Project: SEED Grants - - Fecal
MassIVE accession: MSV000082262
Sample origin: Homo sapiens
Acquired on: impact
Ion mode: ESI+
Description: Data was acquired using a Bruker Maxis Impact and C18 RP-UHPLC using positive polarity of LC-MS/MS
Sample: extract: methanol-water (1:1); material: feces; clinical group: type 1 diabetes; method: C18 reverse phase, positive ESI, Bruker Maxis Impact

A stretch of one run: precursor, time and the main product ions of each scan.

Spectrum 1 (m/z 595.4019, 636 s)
142.9409 <57>,
245.1535 <484>,
246.1568 <76>,
327.2326 <886>,
328.2360 <233>,
527.4150 <1000>,
528.4170 <344>,
592.5067 <161>,
593.4735 <117>,
593.5083 <110>

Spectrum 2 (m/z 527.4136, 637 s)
245.1531 <496>,
246.1566 <82>,
250.2583 <181>,
264.2739 <144>,
299.2016 <56>,
327.2333 <1000>,
328.2371 <162>,
524.4916 <58>,
525.4815 <70>,
527.4141 <392>

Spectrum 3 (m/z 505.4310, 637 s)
250.2555 <47>,
264.2718 <66>,
305.2540 <72>,
488.4332 <151>,
489.4345 <48>,
490.4501 <684>,
491.4507 <173>,
502.4513 <35>,
503.4281 <34>,
505.4329 <1000>

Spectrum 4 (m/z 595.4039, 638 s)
245.1544 <452>,
246.1565 <57>,
299.1996 <50>,
327.2343 <863>,
328.2379 <194>,
527.4139 <1000>,
528.4155 <388>,
592.5136 <120>,
593.4771 <89>,
593.5175 <124>

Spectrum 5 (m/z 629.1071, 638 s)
315.1632 <46>,
317.1785 <389>,
318.1823 <74>,
344.2626 <217>,
345.2543 <73>,
347.2620 <79>,
625.5104 <173>,
626.5150 <214>,
627.5073 <453>,
629.1074 <1000>

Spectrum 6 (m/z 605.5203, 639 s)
291.1976 <50>,
295.2286 <47>,
321.2468 <274>,
322.2509 <91>,
323.2620 <245>,
324.2645 <74>,
556.4835 <55>,
602.4968 <178>,
603.5076 <1000>,
605.5200 <713>

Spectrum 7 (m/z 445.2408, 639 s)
179.0704 <112>,
259.0392 <101>,
315.1022 <94>,
333.1115 <89>,
345.1862 <42>,
389.1757 <146>,
442.4477 <92>,
443.3427 <1000>,
443.4510 <75>,
445.2386 <255>

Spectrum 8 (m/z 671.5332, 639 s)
363.2224 <26>,
385.2424 <100>,
629.1157 <24>,
629.3882 <29>,
668.1301 <19>,
668.4673 <32>,
668.5198 <41>,
669.3817 <22>,
669.5353 <904>,
671.5338 <1000>

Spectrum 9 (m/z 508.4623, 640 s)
142.9409 <35>,
144.0844 <90>,
488.4325 <106>,
489.4416 <38>,
490.4493 <769>,
491.4518 <363>,
492.4575 <44>,
505.4264 <112>,
506.4422 <157>,
508.4615 <1000>

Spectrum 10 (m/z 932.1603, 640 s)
157.1261 <15>,
447.2955 <11>,
563.3887 <9>,
679.4654 <11>,
737.5126 <8>,
738.5217 <8>,
795.5615 <9>,
929.6699 <9>,
930.6567 <40>,
932.1628 <1000>

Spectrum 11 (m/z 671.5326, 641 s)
363.2570 <18>,
374.3106 <32>,
385.2070 <18>,
385.2411 <86>,
386.2511 <22>,
389.2448 <20>,
628.7796 <17>,
668.5294 <57>,
669.5312 <595>,
671.5349 <1000>

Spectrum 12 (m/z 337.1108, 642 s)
335.1897 <184>,
337.1111 <1000>

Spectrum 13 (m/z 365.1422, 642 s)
90.9770 <127>,
105.0344 <26>,
158.9664 <88>,
226.9558 <39>,
243.1035 <84>,
365.1424 <1000>

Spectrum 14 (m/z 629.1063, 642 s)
317.1780 <180>,
318.1815 <31>,
324.2095 <11>,
344.2619 <22>,
345.2432 <10>,
347.2622 <22>,
625.5086 <43>,
626.5132 <65>,
627.5070 <130>,
629.1056 <1000>

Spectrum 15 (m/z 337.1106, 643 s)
335.1859 <208>,
335.2205 <71>,
337.1110 <1000>

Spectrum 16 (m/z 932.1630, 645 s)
679.4733 <6>,
930.6248 <6>,
932.1626 <1000>

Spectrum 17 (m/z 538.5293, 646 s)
135.1201 <24>,
252.2731 <107>,
253.2780 <29>,
256.2663 <54>,
264.2729 <1000>,
265.2773 <183>,
282.2843 <243>,
283.2900 <59>,
520.5193 <109>,
521.5221 <54>

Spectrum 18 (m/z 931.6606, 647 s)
99.0817 <7>,
157.1084 <9>,
447.2976 <6>,
621.4319 <5>,
679.4705 <8>,
795.5708 <7>,
931.6619 <1000>

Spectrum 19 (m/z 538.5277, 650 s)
236.2422 <24>,
252.2731 <121>,
253.2767 <21>,
264.2735 <1000>,
265.2767 <204>,
266.2799 <17>,
282.2845 <167>,
283.2878 <41>,
520.5181 <34>,
521.5204 <16>

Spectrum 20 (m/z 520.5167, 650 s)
236.2411 <38>,
252.2733 <119>,
253.2760 <17>,
256.2690 <24>,
264.2737 <1000>,
265.2773 <221>,
282.2852 <155>,
283.2877 <38>,
502.5082 <13>,
520.5148 <17>

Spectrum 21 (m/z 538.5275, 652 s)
236.2415 <35>,
252.2730 <121>,
253.2753 <21>,
256.2685 <15>,
264.2730 <1000>,
265.2765 <212>,
266.2797 <17>,
282.2840 <163>,
283.2861 <33>,
520.5165 <27>

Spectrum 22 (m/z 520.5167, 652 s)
236.2420 <38>,
252.2730 <114>,
253.2769 <20>,
256.2663 <21>,
264.2730 <1000>,
265.2756 <183>,
282.2834 <168>,
283.2867 <39>,
502.4485 <17>,
520.5126 <27>

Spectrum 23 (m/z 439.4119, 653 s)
436.2925 <16>,
436.4003 <514>,
437.4033 <334>,
439.4118 <1000>

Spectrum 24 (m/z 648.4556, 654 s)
337.1100 <177>,
338.1151 <19>,
363.2572 <13>,
409.2756 <12>,
560.5090 <14>,
586.5246 <16>,
628.7684 <10>,
645.5084 <36>,
646.5276 <19>,
648.4527 <1000>

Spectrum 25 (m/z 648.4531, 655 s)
337.1108 <121>,
338.1158 <22>,
409.2718 <11>,
438.2988 <10>,
447.3020 <13>,
496.3364 <9>,
586.5312 <9>,
645.5117 <35>,
646.5193 <19>,
648.4528 <1000>

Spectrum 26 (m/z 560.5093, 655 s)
252.2737 <155>,
262.2598 <32>,
264.2741 <1000>,
265.2775 <72>,
282.2843 <171>,
513.4883 <17>,
546.5340 <29>,
557.4891 <53>,
558.4958 <70>,
560.5106 <685>

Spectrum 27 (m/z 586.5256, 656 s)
233.1157 <18>,
291.1998 <13>,
298.3154 <13>,
303.2020 <14>,
321.2445 <9>,
548.5513 <10>,
566.5524 <16>,
583.4988 <72>,
584.4942 <56>,
586.5264 <1000>

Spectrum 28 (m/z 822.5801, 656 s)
438.2938 <15>,
467.3171 <16>,
554.3784 <10>,
818.8922 <33>,
819.2299 <72>,
819.5682 <55>,
819.9049 <28>,
820.2303 <14>,
820.5756 <15>,
822.5825 <1000>

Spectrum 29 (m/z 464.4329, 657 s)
461.3424 <14>,
462.4110 <73>,
464.4318 <1000>

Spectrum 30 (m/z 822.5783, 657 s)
467.3152 <17>,
525.3627 <14>,
583.4113 <13>,
586.5221 <19>,
818.8984 <43>,
819.2334 <83>,
819.5623 <74>,
819.8994 <29>,
820.2325 <15>,
822.5828 <1000>

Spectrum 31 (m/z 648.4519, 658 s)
337.1101 <47>,
338.1127 <6>,
409.2707 <6>,
447.3026 <7>,
467.3167 <7>,
586.5261 <14>,
621.4304 <6>,
645.5106 <11>,
646.5172 <9>,
648.4520 <1000>

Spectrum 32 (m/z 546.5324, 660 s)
165.0816 <28>,
252.2712 <93>,
253.2733 <28>,
264.2731 <1000>,
265.2763 <203>,
282.2831 <155>,
283.2874 <49>,
386.3822 <22>,
533.4049 <32>,
546.5267 <28>

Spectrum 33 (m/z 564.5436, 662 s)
252.2728 <116>,
253.2758 <24>,
264.2730 <1000>,
265.2760 <218>,
266.2808 <19>,
282.2838 <185>,
283.2869 <38>,
528.5197 <12>,
546.5314 <40>,
547.5339 <19>

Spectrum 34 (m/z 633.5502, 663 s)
321.2456 <203>,
322.2477 <64>,
323.2610 <241>,
324.2656 <69>,
349.2172 <155>,
349.2747 <57>,
351.2929 <176>,
630.5244 <364>,
631.5342 <592>,
633.5516 <1000>

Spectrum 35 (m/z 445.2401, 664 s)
177.0314 <38>,
179.0720 <64>,
259.0367 <105>,
315.0998 <77>,
333.1086 <62>,
389.1772 <81>,
442.4476 <1000>,
443.3406 <912>,
443.4490 <480>,
445.2399 <266>

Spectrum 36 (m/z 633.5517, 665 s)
226.9549 <112>,
321.2445 <164>,
322.2475 <71>,
323.2605 <210>,
349.2172 <61>,
351.2936 <126>,
562.5281 <105>,
630.5240 <574>,
631.5347 <1000>,
633.5499 <640>

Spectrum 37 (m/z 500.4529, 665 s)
90.9774 <80>,
158.9657 <125>,
226.9562 <79>,
424.3996 <98>,
442.4114 <1000>,
443.4139 <358>,
444.4193 <74>,
497.4527 <125>,
498.4539 <74>,
500.4522 <559>

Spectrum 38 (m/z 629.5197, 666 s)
319.2306 <171>,
321.2455 <255>,
322.2492 <54>,
323.2602 <111>,
345.2446 <57>,
347.2607 <101>,
411.3695 <96>,
562.5259 <114>,
627.5041 <164>,
629.5207 <1000>

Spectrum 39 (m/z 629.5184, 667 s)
319.2286 <195>,
321.2451 <267>,
322.2479 <59>,
323.2603 <88>,
347.2604 <68>,
411.3684 <72>,
562.5221 <126>,
563.5266 <40>,
627.5056 <97>,
629.5196 <1000>

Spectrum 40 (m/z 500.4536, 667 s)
90.9778 <110>,
158.9657 <198>,
226.9537 <156>,
424.4010 <119>,
425.3982 <63>,
442.4105 <1000>,
443.4134 <326>,
497.4522 <178>,
498.4537 <94>,
500.4549 <599>

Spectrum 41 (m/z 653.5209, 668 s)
275.1666 <44>,
317.1774 <132>,
337.1091 <500>,
338.1126 <108>,
588.5427 <47>,
650.4966 <111>,
651.5046 <597>,
651.7036 <216>,
651.9553 <251>,
653.5226 <1000>

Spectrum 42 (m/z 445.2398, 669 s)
179.0723 <86>,
259.0380 <62>,
315.1047 <74>,
389.1762 <68>,
424.3986 <53>,
425.3869 <59>,
442.4465 <1000>,
443.3419 <830>,
443.4506 <446>,
445.2383 <210>

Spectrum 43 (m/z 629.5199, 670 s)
319.2299 <257>,
320.2328 <52>,
321.2449 <347>,
322.2486 <72>,
323.2604 <79>,
347.2618 <46>,
562.5250 <51>,
563.5268 <20>,
627.5039 <45>,
629.5195 <1000>

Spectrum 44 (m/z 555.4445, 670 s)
264.2732 <164>,
273.1849 <639>,
274.1899 <95>,
278.2890 <76>,
299.2013 <70>,
301.2154 <56>,
327.2325 <1000>,
328.2360 <251>,
553.4802 <53>,
555.4417 <580>

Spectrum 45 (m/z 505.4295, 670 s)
195.1378 <22>,
219.1875 <25>,
305.2483 <48>,
333.2821 <33>,
490.4453 <389>,
491.4469 <98>,
502.4618 <31>,
503.3666 <31>,
503.4435 <64>,
505.4294 <1000>

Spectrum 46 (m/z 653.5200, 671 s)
317.1764 <63>,
337.1090 <471>,
338.1120 <99>,
344.2336 <56>,
588.5392 <99>,
650.5051 <39>,
651.5041 <651>,
651.7054 <281>,
651.9571 <229>,
653.5233 <1000>

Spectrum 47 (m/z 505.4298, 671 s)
305.2495 <70>,
333.2821 <58>,
444.4153 <47>,
490.3643 <28>,
490.4478 <519>,
491.4536 <116>,
502.4615 <51>,
503.3486 <31>,
503.4467 <62>,
505.4296 <1000>

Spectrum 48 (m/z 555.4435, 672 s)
264.2725 <98>,
273.1851 <570>,
274.1875 <105>,
299.2001 <106>,
301.2144 <71>,
327.2314 <1000>,
328.2353 <181>,
552.4823 <63>,
553.4883 <58>,
555.4421 <590>

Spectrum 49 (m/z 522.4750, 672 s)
502.4494 <28>,
504.4628 <766>,
505.3600 <11>,
505.3902 <11>,
505.4665 <292>,
506.4691 <49>,
507.4674 <14>,
520.4555 <45>,
520.5815 <11>,
522.4744 <1000>

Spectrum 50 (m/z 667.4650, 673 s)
409.2750 <8>,
438.2948 <8>,
600.5369 <11>,
664.4752 <7>,
664.5225 <11>,
664.5590 <8>,
665.5143 <16>,
665.5418 <17>,
665.9575 <7>,
667.4651 <1000>

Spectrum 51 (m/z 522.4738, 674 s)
502.4495 <26>,
503.4531 <18>,
504.4635 <665>,
505.4652 <298>,
506.4708 <57>,
507.4706 <11>,
519.3394 <11>,
519.4472 <12>,
520.4581 <61>,
522.4755 <1000>

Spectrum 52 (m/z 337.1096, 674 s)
335.1856 <191>,
337.1087 <1000>

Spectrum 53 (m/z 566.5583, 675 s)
266.2886 <454>,
267.2918 <104>,
284.2992 <915>,
285.3031 <200>,
302.3101 <127>,
530.5351 <90>,
548.5482 <1000>,
549.5512 <450>,
550.5560 <94>,
564.4502 <117>

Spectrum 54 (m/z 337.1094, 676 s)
335.1876 <127>,
335.2201 <37>,
337.1093 <1000>

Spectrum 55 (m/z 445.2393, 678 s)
177.0312 <49>,
259.0353 <62>,
315.1006 <78>,
333.1130 <67>,
343.1693 <56>,
389.1707 <122>,
442.4462 <1000>,
443.3380 <901>,
443.4487 <512>,
445.2357 <312>

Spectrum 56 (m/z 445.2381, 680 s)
179.0706 <76>,
259.0395 <100>,
315.0992 <105>,
333.1084 <58>,
389.1711 <61>,
390.1781 <45>,
442.4457 <770>,
443.3387 <1000>,
443.4486 <359>,
445.2383 <244>

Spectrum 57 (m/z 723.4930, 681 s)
495.2710 <139>,
551.3346 <178>,
552.3373 <57>,
607.3970 <173>,
608.3997 <79>,
663.4597 <143>,
664.4640 <69>,
685.4420 <1000>,
686.4450 <337>,
687.4488 <49>

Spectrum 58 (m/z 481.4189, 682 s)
264.2719 <83>,
265.2804 <16>,
454.3663 <35>,
462.4170 <21>,
478.4482 <42>,
479.4424 <104>,
481.4202 <1000>

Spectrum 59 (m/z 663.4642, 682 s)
439.2086 <360>,
495.2722 <1000>,
496.2746 <374>,
551.3366 <759>,
552.3386 <309>,
607.3986 <411>,
608.3975 <196>,
660.5271 <197>,
661.5416 <469>,
663.4669 <349>

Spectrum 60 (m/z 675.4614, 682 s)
325.2152 <405>,
326.2185 <95>,
327.2318 <521>,
365.1422 <131>,
495.2699 <125>,
607.4012 <133>,
607.4738 <1000>,
608.4755 <475>,
609.4790 <99>,
673.5450 <524>

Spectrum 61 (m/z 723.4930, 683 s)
495.2712 <115>,
551.3336 <147>,
552.3384 <62>,
607.3974 <146>,
608.4000 <79>,
663.4613 <118>,
664.4643 <56>,
685.4421 <1000>,
686.4456 <323>,
687.4479 <50>

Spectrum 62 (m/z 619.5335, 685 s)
309.2452 <31>,
321.2450 <27>,
323.2586 <158>,
324.2617 <37>,
477.9879 <30>,
540.0117 <68>,
558.0276 <34>,
616.5129 <28>,
617.5169 <218>,
619.5331 <1000>

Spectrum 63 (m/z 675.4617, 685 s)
325.2158 <500>,
326.2213 <140>,
327.2315 <552>,
328.2332 <83>,
337.1081 <132>,
365.1430 <247>,
607.4752 <1000>,
608.4774 <363>,
609.4823 <80>,
673.5455 <436>

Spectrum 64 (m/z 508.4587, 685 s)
490.3525 <30>,
490.4482 <1000>,
491.4492 <352>,
492.4611 <76>,
505.3305 <41>,
505.4489 <41>,
506.3335 <29>,
506.4053 <54>,
506.4680 <62>,
508.4584 <811>

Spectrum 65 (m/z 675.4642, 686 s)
325.2146 <468>,
326.2169 <81>,
327.2311 <454>,
337.1078 <213>,
365.1378 <417>,
607.4717 <1000>,
608.4788 <527>,
609.4769 <75>,
672.5328 <93>,
673.5438 <588>

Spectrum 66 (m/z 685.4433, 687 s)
403.2447 <42>,
667.4731 <75>,
681.5543 <44>,
681.9576 <75>,
682.2150 <101>,
682.5679 <94>,
683.4147 <76>,
683.4600 <49>,
683.5171 <136>,
685.4428 <1000>

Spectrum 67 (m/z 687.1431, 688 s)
667.4626 <51>,
667.7933 <41>,
668.1274 <30>,
668.4636 <18>,
683.5367 <20>,
684.5361 <41>,
684.5798 <25>,
685.4434 <337>,
685.5436 <126>,
687.1454 <1000>

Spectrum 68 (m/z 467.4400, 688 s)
129.9884 <72>,
147.1197 <19>,
410.3868 <18>,
464.4301 <461>,
465.2337 <32>,
465.3846 <40>,
465.4334 <258>,
467.4411 <1000>

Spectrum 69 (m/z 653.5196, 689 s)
315.1612 <40>,
337.0670 <52>,
337.1088 <797>,
338.1103 <191>,
650.5210 <39>,
651.4520 <211>,
651.5004 <89>,
651.7001 <228>,
651.9534 <216>,
653.5195 <1000>

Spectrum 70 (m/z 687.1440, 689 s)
347.2590 <9>,
667.4595 <25>,
667.7967 <21>,
668.1325 <11>,
668.4615 <8>,
679.4604 <9>,
684.5551 <15>,
685.4438 <121>,
685.5377 <36>,
687.1446 <1000>

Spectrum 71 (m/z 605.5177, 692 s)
129.9886 <70>,
265.9660 <67>,
325.2119 <263>,
327.2303 <227>,
347.2619 <180>,
349.2734 <154>,
602.4931 <82>,
602.5524 <110>,
603.5007 <424>,
605.5162 <1000>

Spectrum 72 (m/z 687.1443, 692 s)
287.1983 <5>,
409.2783 <6>,
447.2965 <7>,
667.4661 <9>,
667.7961 <8>,
679.4653 <5>,
684.5805 <6>,
685.4451 <41>,
685.5478 <13>,
687.1440 <1000>

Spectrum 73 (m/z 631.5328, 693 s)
226.9542 <14>,
319.2284 <11>,
321.2437 <395>,
322.2475 <81>,
327.2308 <22>,
347.2590 <14>,
349.2755 <18>,
351.2315 <40>,
629.5167 <72>,
631.5336 <1000>

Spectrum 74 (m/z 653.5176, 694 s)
337.1093 <694>,
338.1119 <132>,
588.5378 <209>,
650.5507 <91>,
651.4520 <246>,
651.5049 <69>,
651.5422 <52>,
651.7010 <337>,
651.9558 <273>,
653.5164 <1000>

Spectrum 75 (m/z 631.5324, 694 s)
321.2433 <547>,
322.2465 <114>,
323.2503 <12>,
629.5162 <6>,
631.5326 <1000>

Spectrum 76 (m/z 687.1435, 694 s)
447.2989 <5>,
467.3156 <6>,
555.4428 <5>,
685.4426 <22>,
685.5355 <8>,
687.1432 <1000>

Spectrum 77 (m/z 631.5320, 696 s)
321.2432 <586>,
322.2466 <120>,
323.2508 <15>,
631.5320 <1000>

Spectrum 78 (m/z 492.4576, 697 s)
150.1324 <23>,
386.3831 <17>,
474.4091 <30>,
489.4236 <45>,
490.4410 <130>,
490.5083 <21>,
492.4597 <1000>

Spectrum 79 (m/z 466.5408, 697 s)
90.9779 <23>,
197.9754 <21>,
463.4128 <32>,
464.3401 <30>,
464.4287 <683>,
466.5386 <1000>

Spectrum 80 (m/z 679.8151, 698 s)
337.1067 <522>,
365.1393 <1000>,
366.1414 <193>,
389.2578 <147>,
409.2765 <196>,
438.2896 <136>,
447.2974 <184>,
614.5552 <454>,
615.5532 <243>,
676.5601 <215>

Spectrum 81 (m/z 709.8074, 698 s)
365.1404 <185>,
686.8103 <775>,
687.1446 <1000>,
687.4771 <586>,
687.8141 <313>,
688.1438 <149>,
707.4866 <195>,
707.5757 <128>,
707.7347 <114>,
707.9745 <146>

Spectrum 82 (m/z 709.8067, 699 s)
365.1393 <229>,
686.8098 <943>,
687.1411 <1000>,
687.4778 <658>,
687.8139 <287>,
706.4947 <179>,
707.4861 <209>,
707.5820 <195>,
707.7228 <170>,
707.9720 <161>

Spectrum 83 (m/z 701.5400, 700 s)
226.9535 <80>,
323.2582 <158>,
621.4251 <55>,
631.4724 <78>,
631.5340 <248>,
632.5429 <108>,
633.5474 <1000>,
634.5502 <434>,
635.5566 <94>,
698.6120 <60>

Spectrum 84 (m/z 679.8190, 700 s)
337.1068 <364>,
365.1389 <1000>,
366.1432 <184>,
409.2703 <169>,
438.2973 <197>,
467.3176 <211>,
614.5544 <818>,
615.5543 <222>,
676.5629 <267>,
677.5727 <140>

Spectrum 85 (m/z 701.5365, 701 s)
226.9542 <72>,
323.2583 <161>,
447.2956 <40>,
505.3372 <40>,
631.4759 <55>,
633.5479 <1000>,
634.5499 <444>,
635.5537 <95>,
679.4641 <40>,
698.6078 <51>

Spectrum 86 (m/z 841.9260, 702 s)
158.9650 <28>,
226.9534 <77>,
634.5585 <33>,
635.5607 <22>,
822.2476 <34>,
822.5760 <41>,
822.9005 <26>,
838.6812 <22>,
839.6656 <356>,
841.9244 <1000>

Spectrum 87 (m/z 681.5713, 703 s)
337.1103 <173>,
365.1394 <428>,
366.1450 <83>,
409.2696 <51>,
438.2941 <56>,
614.5530 <96>,
678.5808 <45>,
679.4659 <60>,
679.5399 <66>,
681.5684 <1000>

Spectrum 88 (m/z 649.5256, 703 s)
317.1935 <35>,
337.1068 <1000>,
337.2427 <49>,
338.1127 <155>,
365.2638 <37>,
559.4704 <38>,
646.5374 <83>,
647.4391 <47>,
647.5291 <310>

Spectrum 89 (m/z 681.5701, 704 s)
337.1084 <192>,
338.1113 <38>,
365.1396 <364>,
366.1400 <83>,
409.2698 <39>,
614.5524 <90>,
678.5909 <51>,
679.4720 <36>,
679.5822 <55>,
681.5680 <1000>

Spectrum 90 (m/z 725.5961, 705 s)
114.0665 <40>,
445.2701 <35>,
685.4434 <30>,
706.1503 <49>,
706.4921 <33>,
706.8398 <23>,
722.4779 <31>,
722.6099 <21>,
723.5772 <37>,
725.5947 <1000>

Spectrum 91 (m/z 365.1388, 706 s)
90.9771 <236>,
105.0350 <20>,
158.9661 <195>,
161.0176 <16>,
226.9512 <90>,
243.1013 <59>,
365.1386 <1000>

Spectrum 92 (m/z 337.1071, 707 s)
335.1859 <102>,
337.1080 <1000>

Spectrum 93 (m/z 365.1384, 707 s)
90.9768 <287>,
105.0317 <25>,
158.9655 <151>,
226.9512 <71>,
243.1014 <116>,
365.1384 <1000>

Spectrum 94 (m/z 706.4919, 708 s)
226.9552 <53>,
365.1381 <211>,
366.1411 <41>,
686.8099 <150>,
687.1387 <114>,
687.4769 <80>,
687.8057 <37>,
703.5582 <37>,
704.5883 <37>,
706.4893 <1000>

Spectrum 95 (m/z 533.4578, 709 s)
129.9892 <25>,
223.1644 <16>,
265.9692 <17>,
333.2795 <114>,
334.2782 <21>,
516.4566 <42>,
517.4587 <14>,
530.4882 <22>,
531.3899 <138>,
533.4573 <1000>

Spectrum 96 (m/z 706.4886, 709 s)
226.9525 <65>,
365.1378 <131>,
366.1430 <32>,
686.8077 <81>,
687.1412 <75>,
687.4726 <35>,
687.8081 <29>,
688.1476 <25>,
703.5565 <20>,
706.4898 <1000>

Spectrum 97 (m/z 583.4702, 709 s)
264.2711 <77>,
265.2754 <20>,
301.2120 <33>,
304.2653 <48>,
327.2280 <65>,
355.2646 <24>,
580.5024 <87>,
581.4703 <23>,
581.5129 <36>,
583.4705 <1000>

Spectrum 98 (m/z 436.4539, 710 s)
142.1590 <23>,
310.3529 <20>,
418.4551 <20>,
433.4561 <15>,
434.3798 <42>,
436.4552 <1000>

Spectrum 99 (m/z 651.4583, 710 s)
327.2304 <41>,
337.1075 <504>,
338.1111 <118>,
583.4713 <1000>,
584.4751 <409>,
585.4752 <53>,
648.5402 <87>,
649.4396 <34>,
649.5557 <122>,
651.4492 <88>

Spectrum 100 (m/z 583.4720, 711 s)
264.2710 <88>,
265.2748 <24>,
282.2823 <36>,
301.2130 <113>,
304.2637 <29>,
327.2308 <211>,
328.2308 <53>,
580.5015 <66>,
581.5139 <41>,
583.4716 <1000>

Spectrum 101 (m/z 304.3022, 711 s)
80.0495 <253>,
304.3023 <1000>

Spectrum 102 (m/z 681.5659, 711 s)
327.2295 <37>,
328.2334 <29>,
337.1082 <114>,
338.1110 <24>,
365.1389 <207>,
366.1401 <29>,
610.4927 <66>,
678.5759 <25>,
679.5477 <33>,
681.5677 <1000>

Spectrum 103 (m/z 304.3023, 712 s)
80.0500 <148>,
304.3019 <1000>

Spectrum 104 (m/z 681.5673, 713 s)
327.2289 <75>,
328.2328 <62>,
337.1077 <70>,
338.1125 <21>,
365.1378 <138>,
366.1430 <42>,
610.4908 <131>,
611.4927 <38>,
679.5701 <20>,
681.5685 <1000>

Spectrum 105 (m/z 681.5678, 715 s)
327.2292 <106>,
328.2331 <59>,
337.1058 <65>,
365.1389 <128>,
366.1426 <31>,
610.4883 <160>,
611.4949 <52>,
679.5541 <19>,
679.6140 <21>,
681.5673 <1000>

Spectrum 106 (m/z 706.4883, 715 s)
309.2815 <5>,
365.1402 <33>,
438.2968 <7>,
447.2987 <9>,
467.3074 <9>,
703.5570 <8>,
704.5792 <6>,
706.4899 <1000>

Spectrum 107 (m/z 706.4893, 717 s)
365.1382 <23>,
409.2680 <7>,
447.2968 <7>,
467.3153 <6>,
505.3420 <6>,
703.5582 <9>,
704.5753 <10>,
706.4880 <1000>

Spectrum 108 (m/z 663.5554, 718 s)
327.2215 <13>,
333.2744 <9>,
351.2337 <31>,
583.4760 <8>,
609.4851 <7>,
660.5573 <45>,
661.4072 <16>,
661.5203 <163>,
661.8920 <8>,
663.5551 <1000>

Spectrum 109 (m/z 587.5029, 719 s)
301.2116 <113>,
302.2169 <114>,
305.2487 <90>,
306.2493 <20>,
327.2289 <182>,
328.2311 <177>,
333.2829 <20>,
584.4698 <170>,
585.4863 <346>,
587.5023 <1000>

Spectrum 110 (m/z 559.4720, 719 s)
249.1827 <22>,
305.2496 <48>,
305.2959 <19>,
333.2757 <70>,
334.2773 <26>,
556.5161 <31>,
557.4630 <75>,
559.4717 <1000>

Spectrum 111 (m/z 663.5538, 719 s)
309.2760 <11>,
327.2296 <13>,
351.2296 <30>,
352.2294 <9>,
609.4860 <9>,
660.5638 <52>,
661.4052 <10>,
661.5231 <151>,
661.8974 <9>,
663.5546 <1000>

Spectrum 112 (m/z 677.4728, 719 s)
283.2639 <53>,
327.2292 <952>,
328.2316 <164>,
337.1069 <129>,
365.1390 <242>,
609.4847 <1000>,
610.4878 <479>,
611.4916 <63>,
674.5510 <82>,
675.5556 <66>

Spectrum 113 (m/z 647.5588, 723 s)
321.2420 <225>,
323.2567 <148>,
327.2277 <228>,
335.2564 <81>,
337.1058 <385>,
337.2726 <104>,
609.4891 <92>,
644.5364 <73>,
645.5441 <785>,
647.5605 <1000>

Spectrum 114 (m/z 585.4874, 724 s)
264.2695 <39>,
301.2133 <56>,
302.2198 <26>,
303.2290 <38>,
305.2463 <108>,
327.2285 <83>,
328.2304 <26>,
333.2784 <39>,
583.4700 <110>,
585.4861 <1000>

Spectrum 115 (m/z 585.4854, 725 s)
226.9510 <16>,
264.2682 <46>,
275.1985 <24>,
301.2150 <28>,
303.2301 <30>,
305.2474 <129>,
327.2312 <39>,
333.2799 <32>,
583.4707 <65>,
585.4859 <1000>

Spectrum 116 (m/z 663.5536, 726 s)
226.9515 <19>,
327.2325 <30>,
351.2262 <24>,
461.3429 <29>,
609.4785 <35>,
660.4891 <17>,
660.5656 <54>,
661.3902 <15>,
661.5269 <129>,
663.5543 <1000>

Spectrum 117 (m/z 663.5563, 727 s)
158.9665 <16>,
226.9512 <34>,
309.2747 <14>,
327.2268 <46>,
351.2220 <18>,
461.3317 <14>,
660.5702 <46>,
661.5184 <116>,
661.9140 <15>,
663.5538 <1000>

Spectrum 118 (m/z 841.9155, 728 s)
158.9647 <57>,
226.9516 <344>,
294.9409 <29>,
362.9270 <159>,
430.9133 <70>,
498.8935 <28>,
634.4447 <43>,
635.4457 <28>,
839.5546 <27>,
841.9199 <1000>

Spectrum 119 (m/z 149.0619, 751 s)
77.0394 <250>,
78.9972 <81>,
84.9606 <49>,
95.0508 <325>,
97.0068 <62>,
105.0434 <1000>,
106.0384 <94>,
139.0319 <171>,
149.0614 <195>
